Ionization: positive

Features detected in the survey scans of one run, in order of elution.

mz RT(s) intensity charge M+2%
848.646 826 5.1e0 - -
186.979 827 3.9e1 - -
313.909 827 1.2e1 - -
128.959 827 9.1e0 - -
102.130 827 9.1e0 - -
840.595 827 4.1e0 - -
149.029 827 8.1e0 - -
164.000 828 4.1e0 - -
241.887 828 2.0e1 - -
223.991 829 2.3e1 - -
111.392 829 5.1e0 - -
241.891 829 3.2e1 - -
142.994 829 2.2e1 - -
154.967 829 1.4e1 - -
195.993 829 7.1e0 - -
158.961 830 2.3e1 - -
137.971 830 1.3e1 - -
112.958 830 8.1e0 - -
103.963 830 4.1e0 - -
115.968 830 3.2e1 - -
182.967 830 3.0e1 - -
286.906 830 1.3e1 - -
114.018 831 8.1e0 - -
291.897 831 6.1e0 - -
166.981 831 4.1e0 - -
570.471 831 9.1e0 - -
256.916 832 1.1e1 - -
746.542 832 1.1e1 - -
102.033 832 5.1e0 - -
156.991 833 1.1e1 - -
101.965 834 5.1e0 - -
614.499 834 1.1e1 - -
101.506 834 1.1e1 - -
564.552 834 6.1e0 - -
110.019 835 2.0e1 - -
100.016 835 1.5e1 - -
114.070 835 6.1e0 - -
146.983 835 4.1e0 - -
286.907 835 1.2e1 - -
223.993 836 2.6e1 - -
